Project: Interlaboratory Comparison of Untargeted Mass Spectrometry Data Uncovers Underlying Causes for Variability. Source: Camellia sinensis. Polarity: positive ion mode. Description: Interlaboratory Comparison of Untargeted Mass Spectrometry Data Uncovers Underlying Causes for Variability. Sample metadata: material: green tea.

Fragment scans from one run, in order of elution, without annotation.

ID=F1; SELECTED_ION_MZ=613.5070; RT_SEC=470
# m/e	Height %
335.2584	100
595.4732	99
261.2217	53
337.2736	52
596.4756	45
333.2415	36
259.2052	32
521.4371	26
336.2617	21
539.4432	17
503.3724	15
338.2777	14
161.1325	13
543.4037	12

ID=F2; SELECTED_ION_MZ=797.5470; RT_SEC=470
# m/e	Height %
519.2939	100
184.0734	46

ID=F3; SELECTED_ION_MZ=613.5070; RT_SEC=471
# m/e	Height %
595.4713	100
335.2584	99
337.2732	51
261.2211	50
333.2438	42
596.4761	39
259.2056	28
521.4366	24
336.2615	23
539.4463	19
543.4030	12
503.3744	12
597.4805	12
241.1941	11

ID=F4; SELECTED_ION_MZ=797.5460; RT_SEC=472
# m/e	Height %
519.2921	100
184.0736	31

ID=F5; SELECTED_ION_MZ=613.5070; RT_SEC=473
# m/e	Height %
335.2581	100
595.4717	88
337.2730	50
261.2204	44
596.4758	44
333.2426	33
259.2052	27
336.2620	25
521.4345	22
539.4459	19
338.2784	14
503.3732	12
109.1015	11
262.2266	11

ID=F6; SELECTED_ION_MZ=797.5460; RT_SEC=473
# m/e	Height %
519.2926	100
184.0753	34

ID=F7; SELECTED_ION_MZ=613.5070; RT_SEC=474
# m/e	Height %
335.2586	100
595.4727	98
337.2725	53
261.2215	47
596.4753	46
333.2427	35
259.2062	32
521.4348	27
336.2621	27
539.4445	17
503.3762	13
338.2768	11
109.1017	11
543.4045	11

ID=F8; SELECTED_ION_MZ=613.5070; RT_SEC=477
# m/e	Height %
335.2584	100
595.4715	88
337.2743	51
261.2211	46
596.4755	43
333.2427	35
259.2056	31
336.2613	24
521.4340	23
539.4428	15
543.4048	13
241.1908	13
503.3722	13
123.1171	12

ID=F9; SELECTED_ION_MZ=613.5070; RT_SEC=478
# m/e	Height %
335.2584	100
595.4722	95
337.2733	55
261.2209	52
596.4765	44
333.2430	34
259.2054	32
521.4355	27
336.2608	25
539.4447	16
503.3741	16
338.2789	12
543.4052	11
241.1951	11

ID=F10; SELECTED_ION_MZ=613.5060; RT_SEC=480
# m/e	Height %
335.2586	100
595.4725	92
337.2731	51
261.2213	45
596.4764	40
333.2425	38
259.2064	34
336.2610	26
521.4342	23
539.4451	19
338.2761	13
109.1017	13
503.3736	11
543.4058	11

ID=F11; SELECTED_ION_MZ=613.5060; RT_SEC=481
# m/e	Height %
335.2575	100
595.4714	89
261.2209	46
337.2726	44
596.4755	44
333.2424	35
259.2053	30
521.4354	22
336.2613	20
539.4453	19
338.2780	13
503.3711	12
241.1941	11
489.3588	10

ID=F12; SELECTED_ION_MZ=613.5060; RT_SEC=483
# m/e	Height %
335.2580	100
595.4712	99
337.2733	50
261.2212	45
596.4752	39
333.2422	36
259.2059	35
336.2614	24
521.4348	23
539.4444	16
241.1899	16
543.4026	12
503.3738	12
109.1014	11

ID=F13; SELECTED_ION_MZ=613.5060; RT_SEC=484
# m/e	Height %
595.4722	100
335.2580	96
337.2726	54
261.2210	47
596.4746	43
333.2422	35
259.2072	34
521.4358	27
336.2613	25
539.4434	18
503.3746	14
543.4050	14
241.1927	13
109.1016	12

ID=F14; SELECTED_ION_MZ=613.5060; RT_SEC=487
# m/e	Height %
335.2578	100
595.4720	92
337.2731	51
261.2216	44
596.4766	38
259.2059	33
333.2421	33
521.4347	23
336.2615	20
539.4449	17
241.1905	14
338.2772	13
522.4385	12
109.1015	11

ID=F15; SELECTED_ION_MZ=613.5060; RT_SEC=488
# m/e	Height %
335.2585	100
595.4731	95
337.2734	47
261.2215	43
596.4751	43
333.2426	32
259.2064	30
521.4360	25
336.2611	24
539.4442	17
338.2773	13
543.4030	13
503.3735	12
522.4402	12

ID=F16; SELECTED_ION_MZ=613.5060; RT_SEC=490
# m/e	Height %
595.4717	100
335.2586	93
337.2733	54
261.2218	47
596.4771	43
333.2421	36
259.2063	34
336.2616	24
521.4368	24
539.4460	18
503.3728	13
338.2781	12
543.4042	12
522.4393	11

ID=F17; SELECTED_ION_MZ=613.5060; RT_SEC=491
# m/e	Height %
335.2581	100
595.4717	98
337.2729	51
261.2209	48
596.4757	42
333.2430	34
259.2064	33
521.4355	27
336.2617	25
539.4443	17
503.3720	14
109.1018	13
241.1941	13
338.2758	12

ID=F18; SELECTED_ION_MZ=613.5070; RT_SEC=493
# m/e	Height %
335.2586	100
595.4722	94
261.2215	45
337.2727	45
596.4743	42
333.2430	37
259.2063	28
521.4345	24
336.2611	24
539.4449	15
503.3727	13
241.1920	12
543.4002	12
109.1024	12

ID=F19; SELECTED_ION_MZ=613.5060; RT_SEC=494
# m/e	Height %
595.4729	100
335.2580	97
261.2216	51
337.2726	50
596.4753	45
333.2424	31
259.2054	29
521.4345	27
336.2611	20
539.4448	19
338.2767	12
503.3731	12
123.1169	12
522.4393	11

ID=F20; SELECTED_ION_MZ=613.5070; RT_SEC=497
# m/e	Height %
335.2581	100
595.4725	97
337.2730	50
261.2218	47
596.4761	45
259.2057	34
333.2428	33
521.4341	26
336.2609	22
539.4446	19
503.3745	14
543.4036	12
338.2768	12
241.1928	12

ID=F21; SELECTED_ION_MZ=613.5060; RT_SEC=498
# m/e	Height %
595.4730	100
335.2584	100
337.2735	56
261.2220	47
596.4769	44
333.2434	36
259.2056	30
336.2618	25
521.4359	24
539.4446	19
241.1927	14
109.1018	13
503.3717	12
543.4036	12

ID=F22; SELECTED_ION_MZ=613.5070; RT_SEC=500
# m/e	Height %
595.4725	100
335.2578	94
337.2742	52
261.2217	49
596.4775	43
333.2429	36
259.2061	31
336.2625	25
521.4338	25
539.4473	20
503.3745	15
338.2769	14
109.1015	14
543.4049	12

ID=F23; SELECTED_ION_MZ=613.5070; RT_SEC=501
# m/e	Height %
595.4726	100
335.2579	97
261.2211	46
337.2744	45
596.4738	43
333.2423	35
259.2049	29
521.4348	28
336.2615	23
539.4464	16
503.3734	14
338.2771	13
241.1956	13
109.1017	11

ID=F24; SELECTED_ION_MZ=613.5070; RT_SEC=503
# m/e	Height %
335.2589	100
595.4717	99
337.2735	54
261.2214	47
596.4760	44
259.2058	31
333.2440	30
521.4365	27
336.2611	24
539.4460	16
241.1908	15
503.3740	13
543.4067	13
338.2770	12

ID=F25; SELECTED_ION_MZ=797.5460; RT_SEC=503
# m/e	Height %
184.0741	100
780.5551	99
519.2927	54
781.5576	44

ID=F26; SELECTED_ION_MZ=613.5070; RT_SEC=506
# m/e	Height %
335.2579	100
595.4717	97
337.2740	53
596.4758	50
261.2218	47
259.2054	33
521.4348	32
333.2431	27
336.2591	25
539.4460	16
503.3730	14
489.3532	14
109.1016	14
241.1924	13

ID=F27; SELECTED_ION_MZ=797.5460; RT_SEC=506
# m/e	Height %
184.0735	100
780.5546	94
781.5578	41
519.2944	35
782.5648	18

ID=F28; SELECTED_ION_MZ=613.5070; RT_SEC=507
# m/e	Height %
595.4712	100
335.2574	95
261.2207	49
337.2744	47
596.4725	41
259.2071	40
333.2431	29
521.4316	22
336.2605	21
539.4462	17
241.1927	15
597.4815	13
147.1176	12
149.1344	11

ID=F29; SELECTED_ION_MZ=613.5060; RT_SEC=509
# m/e	Height %
595.4719	100
335.2584	93
337.2720	51
261.2212	40
596.4770	38
259.2055	32
333.2420	28
521.4332	25
336.2615	22
539.4460	19
109.1027	17
503.3747	15
241.1917	15
543.4044	13

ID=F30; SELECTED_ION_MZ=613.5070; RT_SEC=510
# m/e	Height %
335.2581	100
595.4735	100
261.2222	53
337.2745	42
259.2065	36
596.4753	36
333.2430	36
521.4360	27
336.2635	20
539.4431	20
503.3740	15
241.1913	15
338.2776	14
543.4027	14

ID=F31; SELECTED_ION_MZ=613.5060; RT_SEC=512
# m/e	Height %
595.4718	100
335.2583	95
261.2209	57
337.2721	44
596.4727	40
333.2427	39
259.2051	36
521.4366	32
336.2637	29
543.4058	16
161.1342	15
539.4464	13
241.2002	11
489.3572	10

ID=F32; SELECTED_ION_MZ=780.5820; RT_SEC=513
# m/e	Height %
184.0742	100
185.0766	6
184.1131	3

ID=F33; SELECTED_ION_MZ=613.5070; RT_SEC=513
# m/e	Height %
595.4716	100
335.2590	98
337.2733	51
596.4773	42
261.2234	41
259.2059	32
333.2441	28
521.4330	22
109.1008	15
522.4414	15
135.1187	14
597.4835	13
543.3981	13
336.2654	13

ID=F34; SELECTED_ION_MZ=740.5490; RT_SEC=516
# m/e	Height %
599.5032	100
600.5071	44
601.5116	14
184.0747	5
602.5172	3

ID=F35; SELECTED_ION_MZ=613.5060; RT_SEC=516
# m/e	Height %
595.4700	100
335.2577	72
596.4717	41
337.2702	32
261.2201	32
259.2066	28
333.2409	25
503.3746	24
521.4332	21
539.4506	13
597.4787	13
81.0710	12
262.2263	11
336.2619	10

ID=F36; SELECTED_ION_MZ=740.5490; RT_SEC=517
# m/e	Height %
599.5037	100
600.5067	46
601.5116	13
184.0730	4

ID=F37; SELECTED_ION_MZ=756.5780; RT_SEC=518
# m/e	Height %
184.0737	100
185.0760	6
587.4644	3

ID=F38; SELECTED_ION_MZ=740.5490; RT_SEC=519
# m/e	Height %
599.5034	100
600.5065	43
601.5115	13
184.0731	3
602.5167	3

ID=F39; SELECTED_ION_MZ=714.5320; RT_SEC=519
# m/e	Height %
573.4877	100
574.4927	44
575.5013	27
576.5068	8

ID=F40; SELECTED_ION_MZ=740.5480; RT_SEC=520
# m/e	Height %
599.5038	100
600.5065	47
601.5123	15
184.0736	5
602.5197	2

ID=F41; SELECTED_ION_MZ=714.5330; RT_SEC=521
# m/e	Height %
573.4879	100
574.4905	41
575.4997	29
576.5067	8

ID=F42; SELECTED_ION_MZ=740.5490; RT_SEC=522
# m/e	Height %
599.5033	100
600.5067	43
601.5103	13
184.0732	4
602.5157	4

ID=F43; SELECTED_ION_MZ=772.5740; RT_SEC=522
# m/e	Height %
184.0741	100
754.5406	88
755.5405	42
756.5477	14
185.0783	5
757.5530	2

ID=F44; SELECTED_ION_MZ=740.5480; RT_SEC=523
# m/e	Height %
599.5032	100
600.5067	46
601.5119	15
184.0738	4

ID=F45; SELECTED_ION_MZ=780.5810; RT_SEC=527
# m/e	Height %
184.0740	100
185.0766	6
184.1128	3

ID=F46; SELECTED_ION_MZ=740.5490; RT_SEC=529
# m/e	Height %
599.5034	100
600.5068	45
601.5134	13
184.0735	5
602.5131	4

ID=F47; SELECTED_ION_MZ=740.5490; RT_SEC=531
# m/e	Height %
599.5032	100
600.5068	45
601.5121	14
184.0744	5
602.5185	2

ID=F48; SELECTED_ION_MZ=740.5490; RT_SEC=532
# m/e	Height %
599.5044	100
600.5074	44
601.5125	13
184.0739	4
602.5128	3

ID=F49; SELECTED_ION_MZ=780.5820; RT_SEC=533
# m/e	Height %
184.0741	100
185.0766	6
184.1129	3

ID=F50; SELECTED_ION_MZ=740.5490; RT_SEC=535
# m/e	Height %
599.5027	100
600.5065	45
601.5110	13
184.0739	6
602.5170	3

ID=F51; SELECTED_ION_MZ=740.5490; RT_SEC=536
# m/e	Height %
599.5043	100
600.5072	43
601.5128	14
184.0741	6
602.5158	2

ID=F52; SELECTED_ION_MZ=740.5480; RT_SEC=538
# m/e	Height %
599.5034	100
600.5074	46
601.5129	13
184.0741	6
602.5199	3

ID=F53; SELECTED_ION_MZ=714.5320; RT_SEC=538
# m/e	Height %
573.4877	100
574.4910	43
575.5009	30
576.5052	8

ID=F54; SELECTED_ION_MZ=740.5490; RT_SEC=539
# m/e	Height %
599.5031	100
600.5061	46
601.5099	14
184.0742	7
602.5156	3

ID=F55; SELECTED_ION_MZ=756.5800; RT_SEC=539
# m/e	Height %
184.0738	100
185.0760	5

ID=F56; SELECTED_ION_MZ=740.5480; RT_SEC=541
# m/e	Height %
599.5028	100
600.5059	46
601.5107	13
184.0735	7
602.5191	3

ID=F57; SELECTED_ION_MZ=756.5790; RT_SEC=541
# m/e	Height %
184.0737	100
185.0767	6
587.4700	3

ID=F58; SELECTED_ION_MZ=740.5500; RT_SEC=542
# m/e	Height %
599.5032	100
600.5066	47
601.5114	14
184.0740	7
602.5217	3

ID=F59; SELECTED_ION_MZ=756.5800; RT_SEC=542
# m/e	Height %
184.0737	100
185.0766	6

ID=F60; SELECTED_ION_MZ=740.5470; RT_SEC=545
# m/e	Height %
599.5029	100
600.5064	44
601.5124	14
184.0735	7
602.5148	3

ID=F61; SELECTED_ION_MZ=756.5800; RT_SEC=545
# m/e	Height %
184.0737	100
185.0769	5
587.4708	2

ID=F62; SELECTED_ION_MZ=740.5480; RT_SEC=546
# m/e	Height %
599.5034	100
600.5071	45
601.5112	14
184.0726	7
602.5173	3

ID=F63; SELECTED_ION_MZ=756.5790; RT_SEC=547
# m/e	Height %
184.0740	100
185.0765	5
587.4722	2

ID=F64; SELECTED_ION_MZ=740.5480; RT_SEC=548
# m/e	Height %
599.5037	100
600.5077	44
601.5137	13
184.0732	8
602.5203	3

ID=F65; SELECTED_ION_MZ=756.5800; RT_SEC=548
# m/e	Height %
184.0741	100
185.0776	5

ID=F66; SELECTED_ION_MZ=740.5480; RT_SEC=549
# m/e	Height %
599.5033	100
600.5060	43
601.5134	14
184.0733	8
602.5170	3

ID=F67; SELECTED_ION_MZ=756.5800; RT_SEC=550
# m/e	Height %
184.0738	100
185.0753	5

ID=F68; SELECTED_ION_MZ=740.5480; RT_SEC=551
# m/e	Height %
599.5029	100
600.5070	45
601.5133	14
184.0740	7
602.5226	3

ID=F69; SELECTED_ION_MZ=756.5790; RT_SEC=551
# m/e	Height %
184.0737	100
185.0763	8

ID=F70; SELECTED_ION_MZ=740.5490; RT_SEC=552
# m/e	Height %
599.5036	100
600.5065	44
601.5116	14
184.0740	8
602.5168	3

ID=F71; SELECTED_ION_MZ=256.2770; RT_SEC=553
# m/e	Height %
88.0760	100
102.0928	88
74.0597	37
240.2724	37
116.1086	32
130.1259	24
136.9352	22
81.0687	21
194.0131	18

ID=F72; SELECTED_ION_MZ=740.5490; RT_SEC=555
# m/e	Height %
599.5029	100
600.5062	46
601.5107	14
184.0733	9
602.5196	3

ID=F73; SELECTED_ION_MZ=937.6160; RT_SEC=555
# m/e	Height %
937.5845	100
937.7049	1
936.5512	1

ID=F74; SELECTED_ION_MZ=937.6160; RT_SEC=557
# m/e	Height %
937.5851	100
937.6795	1
937.4722	1
936.5669	1

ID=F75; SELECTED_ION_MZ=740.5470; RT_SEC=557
# m/e	Height %
599.5029	100
600.5062	45
601.5117	13
184.0740	8
602.5172	3

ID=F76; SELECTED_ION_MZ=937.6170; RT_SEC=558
# m/e	Height %
937.5850	100
937.6885	1
936.5496	1
937.4640	1

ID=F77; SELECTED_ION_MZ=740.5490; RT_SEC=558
# m/e	Height %
599.5034	100
600.5074	40
601.5125	14
184.0738	8
602.5166	4

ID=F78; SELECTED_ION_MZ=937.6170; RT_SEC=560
# m/e	Height %
937.5846	100
937.6790	2
936.5668	1

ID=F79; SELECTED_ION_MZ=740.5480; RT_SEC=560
# m/e	Height %
599.5032	100
600.5063	42
601.5115	14
184.0738	11
602.5165	3

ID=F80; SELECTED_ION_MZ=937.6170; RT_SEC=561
# m/e	Height %
937.5847	100
937.6801	2
937.4836	1

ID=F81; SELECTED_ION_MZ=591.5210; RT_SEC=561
# m/e	Height %
313.2729	100
335.2579	77
261.2212	54
573.4878	46
314.2773	22
336.2604	20
574.4910	17
262.2244	13
243.2089	10
317.2449	10
355.0707	6
575.4914	4
149.1331	4
239.2370	4

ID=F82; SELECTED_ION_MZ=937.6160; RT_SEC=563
# m/e	Height %
937.5850	100
937.6766	3
937.4982	1

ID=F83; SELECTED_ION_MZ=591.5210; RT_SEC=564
# m/e	Height %
313.2735	100
335.2582	71
261.2213	52
573.4855	39
314.2772	24
336.2609	21
574.4917	16
317.2459	11
262.2240	10
243.2101	8
575.4928	4
239.2364	3
173.1332	3
318.2517	3

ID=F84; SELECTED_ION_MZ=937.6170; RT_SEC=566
# m/e	Height %
937.5853	100
937.6751	3
937.4945	1

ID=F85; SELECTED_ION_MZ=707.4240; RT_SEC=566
# m/e	Height %
707.3973	100
707.4846	4
706.5056	1

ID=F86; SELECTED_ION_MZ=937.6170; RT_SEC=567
# m/e	Height %
937.5862	100
937.6775	3
937.4900	1

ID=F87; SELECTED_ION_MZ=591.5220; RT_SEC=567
# m/e	Height %
313.2739	100
335.2580	77
261.2214	53
573.4882	42
314.2766	22
574.4913	20
336.2622	18
262.2247	12
243.2103	10
317.2477	10
575.4915	5
239.2379	4
109.1021	4
123.1176	3

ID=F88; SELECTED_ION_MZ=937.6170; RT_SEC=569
# m/e	Height %
937.5848	100
937.6760	3
937.4969	1

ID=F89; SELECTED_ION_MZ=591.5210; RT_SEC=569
# m/e	Height %
313.2738	100
335.2582	82
261.2212	53
573.4882	46
314.2767	25
336.2609	22
574.4900	19
317.2478	11
262.2243	10
243.2110	10
239.2376	5
109.1017	4
95.0856	4
575.4935	4

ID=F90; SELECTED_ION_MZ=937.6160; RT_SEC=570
# m/e	Height %
937.5856	100
937.6795	3
937.4928	1

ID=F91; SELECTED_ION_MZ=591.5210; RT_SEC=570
# m/e	Height %
313.2741	100
335.2583	82
261.2214	54
573.4879	44
314.2773	24
336.2616	20
574.4921	17
317.2479	10
243.2112	10
262.2249	9
239.2374	4
575.4964	4
123.1177	3
135.1189	3
